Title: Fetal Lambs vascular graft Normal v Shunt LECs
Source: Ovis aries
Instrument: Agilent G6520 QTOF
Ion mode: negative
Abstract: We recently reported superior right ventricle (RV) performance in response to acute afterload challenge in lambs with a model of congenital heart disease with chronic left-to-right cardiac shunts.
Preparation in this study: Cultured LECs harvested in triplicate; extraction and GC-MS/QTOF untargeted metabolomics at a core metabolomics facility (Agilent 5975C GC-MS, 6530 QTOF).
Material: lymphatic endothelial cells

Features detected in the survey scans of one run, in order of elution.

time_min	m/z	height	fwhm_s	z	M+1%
21.11	256.234	1.1e3	11	-	-
21.11	251.018	9.7e2	46	-	-
21.11	274.883	8.9e2	20	-	-
21.14	248.971	1.6e3	25	-	-
21.14	395.866	1.4e3	53	-	-
21.16	194.937	2.3e3	24	-	-
21.17	505.986	1.7e3	17	-	-
21.17	265.148	1.0e3	32	-	-
21.17	191.011	1.0e3	20	-	-
21.19	601.946	1.8e3	15	-	-
21.19	706.997	1.5e3	12	-	-
21.19	223.023	1.1e3	36	-	-
21.19	236.998	9.8e2	8	-	-
21.21	311.953	1.2e3	11	-	-
21.21	624.919	1.1e3	15	1	60
21.21	265.033	9.7e2	5	-	-
21.24	229.011	9.8e2	22	-	-
21.24	274.879	9.7e2	19	-	-
21.26	196.878	1.2e3	7	-	-
21.27	396.216	8.9e2	23	-	-
21.31	134.963	1.4e3	20	-	-
21.32	318.511	1.3e3	21	-	-
21.32	265.037	8.8e2	7	-	-
21.34	473.845	1.7e3	41	-	-
21.34	196.882	1.3e3	17	-	-
21.36	194.885	1.7e3	8	-	-
21.36	282.253	1.3e3	10	-	-
21.39	193.027	1.3e3	6	-	-
21.39	252.902	1.2e3	14	-	-
21.39	168.835	9.5e2	61	-	-
21.41	173.957	2.1e3	83	-	-
21.41	122.968	1.1e3	112	-	-
21.41	1031.014	1.1e3	307	-	-
21.41	291.199	9.3e2	21	-	-
21.41	294.892	9.2e2	17	-	-
21.42	248.970	1.4e3	11	-	-
21.44	194.936	2.1e3	13	-	-
21.44	222.027	1.1e3	49	-	-
21.44	265.034	1.1e3	8	-	-
21.46	134.966	1.5e3	15	-	-
